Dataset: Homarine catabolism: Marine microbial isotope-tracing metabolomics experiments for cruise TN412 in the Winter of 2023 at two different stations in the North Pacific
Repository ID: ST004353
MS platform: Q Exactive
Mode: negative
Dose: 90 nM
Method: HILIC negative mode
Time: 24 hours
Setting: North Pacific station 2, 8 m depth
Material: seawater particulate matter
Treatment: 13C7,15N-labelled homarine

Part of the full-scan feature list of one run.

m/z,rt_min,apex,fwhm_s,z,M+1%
187.062,11.82,8.0e4,9,-,-
67.029,11.82,7.6e4,40,-,-
104.024,11.82,6.0e4,11,-,-
191.056,11.82,5.4e4,7,-,-
135.067,11.82,4.9e4,9,-,-
139.050,11.82,3.9e4,8,-,-
72.008,11.82,3.8e4,7,-,-
108.039,11.82,3.6e4,7,-,-
167.043,11.82,3.5e4,11,-,-
200.094,11.82,3.4e4,8,-,-
164.082,11.82,3.3e4,9,-,-
159.067,11.83,1.9e5,9,-,-
124.051,11.83,1.5e5,21,-,-
186.078,11.83,1.2e5,11,-,-
108.019,11.83,9.6e4,10,-,-
177.078,11.83,9.5e4,9,-,-
165.077,11.83,5.9e4,12,-,-
128.034,11.83,5.7e4,9,-,-
127.050,11.83,5.5e4,17,-,-
161.082,11.83,5.4e4,8,-,-
98.035,11.83,4.7e4,12,-,-
158.046,11.83,4.5e4,5,-,-
112.039,11.83,3.8e4,11,-,-
156.056,11.83,3.6e4,7,-,-
123.019,11.83,3.4e4,7,-,-
211.037,11.85,1.9e5,13,-,-
276.102,11.85,8.8e4,10,-,-
146.058,11.85,6.2e4,12,-,-
168.015,11.85,4.1e4,8,-,-
283.630,11.85,3.9e4,75,-,-
157.011,11.85,3.5e4,9,-,-
211.278,11.85,3.4e4,15,-,-
212.876,11.85,3.4e4,16,-,-
195.051,11.86,7.1e4,9,-,-
150.078,11.86,6.6e4,9,-,-
151.075,11.86,5.0e4,13,-,-
92.032,11.86,4.1e4,7,-,-
132.983,11.88,3.3e5,44,-,-
61.017,11.88,3.1e5,12,-,-
135.970,11.88,4.0e4,77,-,-
174.940,11.88,4.0e4,6,-,-
212.016,11.88,3.9e4,33,-,-
212.239,11.88,3.7e4,5,-,-
129.055,11.89,3.8e4,20,-,-
96.959,11.89,3.6e4,21,-,-
331.115,11.92,8.4e4,10,-,-
131.045,11.94,1.2e5,10,-,-
117.091,11.94,8.4e4,206,-,-
113.035,11.94,6.7e4,33,-,-
238.949,11.94,6.7e4,44,-,-
61.027,11.94,4.8e4,6,-,-
142.962,11.94,4.2e4,20,-,-
116.927,11.97,1.8e5,59,-,-
101.060,11.97,1.5e5,107,-,-
180.957,11.98,1.3e5,71,-,-
205.159,12.00,7.6e4,168,-,-
61.037,12.00,5.1e4,14,-,-
146.024,12.00,3.6e4,14,-,-
198.956,12.02,7.1e4,57,-,-
134.981,12.03,1.1e5,41,-,-
191.975,12.03,5.2e4,39,-,-
188.954,12.03,4.7e4,30,-,-
100.984,12.05,1.7e5,55,-,-
149.067,12.05,5.1e4,17,-,-
166.061,12.05,4.8e4,8,-,-
225.089,12.05,4.5e4,18,-,-
185.083,12.05,4.2e4,9,-,-
212.017,12.05,3.5e4,29,-,-
61.017,12.06,1.9e5,17,-,-
173.977,12.06,4.9e4,16,-,-
169.097,12.06,3.8e4,19,-,-
167.057,12.06,3.6e4,51,-,-
152.046,12.08,7.0e4,6,-,-
202.073,12.08,6.6e4,9,-,-
135.067,12.08,6.0e4,8,-,-
76.987,12.08,5.0e4,12,-,-
104.024,12.08,4.9e4,10,-,-
246.930,12.08,4.8e4,33,-,-
112.039,12.08,4.5e4,6,-,-
140.046,12.08,3.9e4,11,-,-
61.006,12.09,3.6e4,9,-,-
108.039,12.11,4.1e4,9,-,-
256.947,12.12,5.5e4,24,-,-
133.059,12.12,5.4e4,26,-,-
119.060,12.12,4.9e4,26,-,-
174.974,12.12,4.0e4,43,-,-
196.062,12.12,3.6e4,8,-,-
172.976,12.14,1.3e5,72,-,-
94.963,12.14,3.3e4,9,-,-
148.961,12.16,1.6e5,53,-,-
272.924,12.16,4.2e4,15,-,-
174.940,12.16,4.0e4,28,-,-
341.109,12.19,1.4e5,11,-,-
88.039,12.20,6.6e4,11,-,-
146.045,12.22,1.2e5,10,-,-
280.906,12.22,4.4e4,26,-,-
95.979,12.25,2.3e5,42,-,-
190.974,12.25,1.0e5,59,-,-
214.933,12.25,4.6e4,46,-,-
346.056,12.27,1.1e5,12,-,-
151.039,12.27,4.7e4,78,-,-
322.918,12.27,3.9e4,30,-,-
136.051,12.30,3.2e5,5,-,-
66.008,12.30,2.8e5,4,-,-
149.046,12.30,1.4e5,5,-,-
138.066,12.30,1.3e5,17,-,-
108.019,12.30,1.2e5,5,-,-
125.035,12.30,1.1e5,7,-,-
173.083,12.30,9.6e4,7,-,-
84.019,12.30,7.2e4,8,-,-
206.952,12.30,7.1e4,42,-,-
96.008,12.30,6.6e4,6,-,-
108.056,12.30,6.5e4,23,-,-
138.030,12.30,5.9e4,13,-,-
161.082,12.30,5.7e4,13,-,-
166.061,12.30,5.5e4,12,-,-
123.019,12.30,5.3e4,15,-,-
164.046,12.30,5.2e4,22,-,-
92.032,12.30,4.8e4,8,-,-
76.987,12.30,4.6e4,8,-,-
117.018,12.30,4.2e4,14,-,-
200.094,12.30,4.2e4,11,-,-
72.008,12.30,3.6e4,13,-,-
158.046,12.30,3.5e4,20,-,-
108.039,12.30,3.5e4,7,-,-
104.034,12.31,9.0e4,10,-,-
144.014,12.31,4.3e4,7,-,-
129.055,12.33,3.4e4,13,-,-
192.972,12.34,4.7e4,58,-,-
165.077,12.34,3.5e4,23,-,-
61.036,12.36,7.8e4,69,-,-
61.027,12.36,6.9e4,31,-,-
141.965,12.36,3.4e4,25,-,-
100.984,12.38,1.8e5,85,-,-
61.010,12.38,3.4e4,10,-,-
74.024,12.39,2.7e5,12,-,-
171.067,12.39,1.9e5,11,-,-
186.078,12.39,1.4e5,9,-,-
213.074,12.39,1.3e5,10,-,-
188.056,12.39,8.6e4,11,-,-
187.062,12.39,8.1e4,7,-,-
67.029,12.39,7.6e4,9,-,-
216.089,12.39,5.3e4,10,-,-
174.078,12.39,5.0e4,13,-,-
140.046,12.39,4.8e4,65,-,-
185.083,12.39,4.3e4,23,-,-
135.067,12.39,3.9e4,8,-,-
139.050,12.39,3.8e4,25,-,-
201.078,12.39,3.6e4,13,-,-
124.051,12.41,1.4e5,15,-,-
177.077,12.41,8.6e4,16,-,-
97.040,12.41,8.4e4,8,-,-
170.996,12.45,4.3e4,23,-,-
226.940,12.45,3.4e4,14,-,-
61.002,12.47,1.1e5,7,-,-
117.928,12.47,3.5e4,11,-,-
228.089,12.48,3.5e4,7,-,-
272.054,12.50,5.7e4,9,-,-
212.236,12.50,5.0e4,22,-,-
61.017,12.52,3.0e5,5,-,-
211.911,12.52,6.9e4,7,-,-
226.018,12.52,6.7e4,16,-,-
85.028,12.52,6.7e4,57,-,-
315.081,12.53,3.7e4,7,-,-
67.029,12.55,6.4e4,6,-,-
105.065,12.55,4.3e4,9,-,-
135.067,12.55,4.2e4,8,-,-
284.009,12.55,3.9e4,15,-,-
174.041,12.55,3.5e4,7,-,-
133.051,12.56,2.6e5,13,-,-
122.035,12.56,1.9e5,6,-,-
123.055,12.56,1.9e5,61,-,-
66.008,12.56,1.4e5,11,-,-
151.056,12.56,1.4e5,9,-,-
93.008,12.56,1.3e5,6,-,-
116.024,12.56,9.5e4,6,-,-
315.069,12.56,9.3e4,7,-,-
189.078,12.56,7.9e4,9,-,-
161.046,12.56,6.4e4,28,-,-
61.005,12.56,5.6e4,21,-,-
150.030,12.56,5.3e4,6,-,-
164.082,12.56,4.8e4,22,-,-
201.078,12.56,4.2e4,6,-,-
107.037,12.56,4.1e4,43,-,-
337.051,12.56,3.9e4,7,-,-
149.055,12.58,2.6e5,9,-,-
129.031,12.58,1.1e5,7,-,-
107.065,12.58,9.5e4,9,-,-
134.048,12.58,8.6e4,8,-,-
150.058,12.59,1.6e5,10,-,-
150.052,12.59,1.3e5,9,-,-
202.003,12.59,1.1e5,10,-,-
103.052,12.59,1.1e5,8,-,-
244.016,12.59,7.5e4,15,-,-
184.062,12.59,5.2e4,19,-,-
168.027,12.61,2.5e5,12,-,-
106.068,12.61,9.6e4,9,-,-
87.019,12.61,4.7e4,77,-,-
131.044,12.61,3.9e4,13,-,-
192.039,12.61,3.6e4,8,-,-
194.996,12.63,1.2e5,11,-,-
63.999,12.63,8.0e4,101,-,-
191.042,12.63,4.8e4,8,-,-
174.088,12.63,4.2e4,6,-,-
71.013,12.63,4.0e4,8,-,-
319.051,12.66,1.7e5,13,-,-
100.039,12.66,6.2e4,22,-,-
131.082,12.66,4.2e4,8,-,-
76.987,12.66,4.1e4,8,-,-
214.081,12.67,9.2e4,8,-,-
61.001,12.69,1.8e5,8,-,-
112.984,12.69,3.9e4,40,-,-
61.115,12.70,1.7e5,11,-,-
339.024,12.70,1.1e5,8,-,-
339.037,12.70,5.0e4,12,-,-
213.074,12.72,1.2e5,12,-,-
61.027,12.72,7.2e4,9,-,-
181.014,12.72,7.0e4,10,-,-
244.059,12.72,4.8e4,17,-,-
133.059,12.72,3.5e4,15,-,-
256.236,12.72,3.4e4,15,-,-
160.061,12.73,1.3e5,12,-,-
61.036,12.73,7.3e4,16,-,-
212.236,12.75,4.1e4,10,-,-
120.019,12.77,5.1e4,7,-,-
182.058,12.78,6.6e4,10,-,-
78.958,12.78,6.4e4,21,-,-
92.959,12.81,4.9e4,35,-,-
151.039,12.81,3.6e4,6,-,-
211.912,12.83,5.5e4,12,-,-
134.046,12.83,4.0e4,23,-,-
115.003,12.83,3.4e4,22,-,-
116.927,12.86,2.1e5,74,-,-
150.066,12.86,1.9e5,13,-,-
88.039,12.86,1.0e5,8,-,-
134.071,12.86,9.3e4,6,-,-
172.010,12.86,9.1e4,8,-,-
76.987,12.86,6.9e4,9,-,-
113.034,12.86,6.6e4,13,-,-
165.077,12.86,6.5e4,12,-,-
123.019,12.86,5.3e4,9,-,-
164.046,12.86,4.8e4,35,-,-
203.093,12.86,3.7e4,13,-,-
129.029,12.86,3.5e4,9,-,-
98.035,12.86,3.4e4,8,-,-
76.969,12.87,3.0e5,85,-,-
61.027,12.87,6.2e4,9,-,-
133.026,12.87,6.2e4,10,-,-
193.072,12.87,4.5e4,13,-,-
171.138,12.89,4.1e4,30,-,-
142.040,12.89,3.9e4,10,-,-
154.011,12.89,3.7e4,8,-,-
174.940,12.89,3.5e4,13,-,-
135.944,12.91,1.1e5,110,-,-
142.962,12.92,3.5e4,32,-,-
71.013,12.94,3.5e4,19,-,-
61.036,12.98,8.0e4,27,-,-
178.061,12.98,3.4e4,17,-,-
61.017,13.00,2.1e5,7,-,-
212.017,13.00,3.6e4,28,-,-
96.056,13.03,9.5e4,20,-,-
110.043,13.03,5.2e4,10,-,-
61.002,13.05,2.1e5,7,-,-
76.987,13.06,8.3e4,9,-,-
173.977,13.09,3.7e4,18,-,-
89.013,13.11,9.1e4,13,-,-
61.027,13.11,6.9e4,15,-,-
190.073,13.11,5.3e4,36,-,-
120.019,13.11,4.6e4,11,-,-
157.011,13.11,3.8e4,22,-,-
158.046,13.11,3.8e4,17,-,-
283.630,13.11,3.7e4,34,-,-
130.040,13.12,2.6e5,13,-,-
118.040,13.12,2.5e5,31,-,-
93.033,13.12,2.1e5,224,-,-
157.051,13.12,2.0e5,13,-,-
93.008,13.12,1.2e5,33,-,-
146.071,13.12,9.5e4,21,-,-
133.059,13.12,7.1e4,9,-,-
142.040,13.12,4.4e4,19,-,-
228.089,13.12,4.3e4,10,-,-
225.089,13.12,4.1e4,22,-,-
171.006,13.14,2.2e5,12,-,-
93.018,13.14,3.4e4,15,-,-
211.912,13.15,6.2e4,31,-,-
415.146,13.17,1.0e5,9,-,-
156.056,13.17,3.7e4,23,-,-
245.914,13.17,3.7e4,10,-,-
131.035,13.19,2.9e5,4,-,-
122.035,13.19,2.5e5,16,-,-
107.043,13.19,2.3e5,15,-,-
159.067,13.19,2.1e5,4,-,-
110.035,13.19,2.0e5,15,-,-
213.074,13.19,1.5e5,13,-,-
108.019,13.19,1.3e5,13,-,-
144.056,13.19,1.2e5,13,-,-
160.051,13.19,1.0e5,4,-,-
113.034,13.19,8.0e4,6,-,-
146.035,13.19,6.9e4,9,-,-
216.089,13.19,6.4e4,11,-,-
183.067,13.19,4.9e4,10,-,-
129.018,13.19,4.7e4,12,-,-
139.050,13.19,4.7e4,17,-,-
127.050,13.19,4.3e4,7,-,-
199.170,13.19,4.3e4,12,-,-
150.030,13.19,4.1e4,20,-,-
210.078,13.19,3.9e4,34,-,-
98.035,13.19,3.8e4,18,-,-
100.003,13.19,3.8e4,14,-,-
158.071,13.19,3.6e4,14,-,-
238.948,13.20,7.3e4,105,-,-
140.965,13.22,2.3e5,134,1,18
71.013,13.22,3.8e4,10,-,-
147.029,13.25,1.9e5,10,-,-
165.019,13.25,8.0e4,14,-,-
73.028,13.26,1.8e5,41,-,-
280.906,13.26,3.6e4,19,-,-
323.029,13.28,5.3e4,13,-,-
212.017,13.28,3.4e4,22,-,-
210.078,13.32,4.6e4,7,-,-
188.057,13.32,3.5e4,7,-,-
179.057,13.32,3.4e4,7,-,-
61.002,13.34,1.8e5,7,-,-
322.918,13.34,4.5e4,39,-,-
151.039,13.34,3.8e4,20,-,-
212.236,13.36,4.4e4,10,-,-
123.901,13.36,4.1e4,6,-,-
257.947,13.36,3.9e4,19,-,-
157.011,13.36,3.6e4,9,-,-
127.050,13.36,3.5e4,7,-,-
114.019,13.42,7.7e4,8,-,-
76.003,13.42,5.9e4,6,-,-
82.029,13.43,3.0e5,5,-,-
66.008,13.43,2.4e5,4,-,-
95.024,13.43,1.9e5,11,-,-
93.008,13.43,1.7e5,4,-,-
65.997,13.43,1.7e5,8,-,-
138.066,13.43,1.3e5,4,-,-
98.024,13.43,1.2e5,77,-,-
69.008,13.43,1.2e5,8,-,-
125.035,13.43,9.3e4,5,-,-
120.019,13.43,6.1e4,12,-,-
94.003,13.43,4.9e4,15,-,-
98.035,13.43,4.6e4,21,-,-
110.024,13.43,3.5e4,19,-,-
101.023,13.45,1.1e5,14,-,-
145.013,13.46,1.7e5,10,-,-
61.017,13.48,1.5e5,9,-,-
150.030,13.48,6.0e4,21,-,-
208.950,13.48,4.4e4,31,-,-
276.989,13.48,3.7e4,8,-,-
180.957,13.50,1.0e5,131,-,-
61.027,13.50,6.2e4,12,-,-
61.037,13.50,4.7e4,6,-,-
94.963,13.50,3.6e4,78,-,-
61.001,13.51,3.0e5,7,-,-
96.959,13.51,3.5e4,23,-,-
172.062,13.53,7.2e4,8,-,-
177.040,13.54,5.3e4,11,-,-
61.006,13.56,3.4e4,6,-,-
246.930,13.57,3.9e4,10,-,-
101.035,13.57,3.5e4,10,-,-
122.035,13.60,2.8e5,9,-,-
66.008,13.60,2.2e5,14,-,-
201.078,13.60,5.7e4,13,-,-
162.078,13.60,5.1e4,6,-,-
165.077,13.60,4.6e4,37,-,-
191.057,13.60,4.3e4,21,-,-
158.046,13.60,4.3e4,30,-,-
94.003,13.60,4.0e4,11,-,-
193.073,13.60,3.5e4,18,-,-
133.013,13.62,3.2e5,5,-,-
135.982,13.62,4.0e4,30,-,-
231.049,13.67,5.1e4,6,-,-
173.977,13.67,4.8e4,51,-,-
61.043,13.67,3.4e4,4,-,-
95.024,13.70,1.8e5,84,-,-
119.024,13.70,8.3e4,6,-,-
119.060,13.70,5.9e4,17,-,-
183.067,13.70,5.2e4,3,-,-
142.040,13.70,3.9e4,11,-,-
92.032,13.70,3.6e4,20,-,-
121.051,13.71,3.1e5,18,-,-
90.009,13.71,2.3e5,6,-,-
61.017,13.71,1.4e5,8,-,-
152.046,13.71,6.5e4,18,-,-
225.089,13.71,3.8e4,8,-,-
160.062,13.71,3.6e4,5,-,-
210.059,13.73,1.1e5,21,-,-
112.014,13.73,4.1e4,7,-,-
174.974,13.74,5.0e4,38,-,-
157.011,13.74,4.4e4,15,-,-
157.007,13.74,3.6e4,6,-,-
283.629,13.74,3.4e4,18,-,-
110.035,13.76,2.0e5,14,-,-
112.998,13.76,7.4e4,25,-,-
108.056,13.76,6.5e4,29,-,-
72.008,13.76,5.2e4,16,-,-
104.024,13.76,5.1e4,10,-,-
135.067,13.76,5.1e4,12,-,-
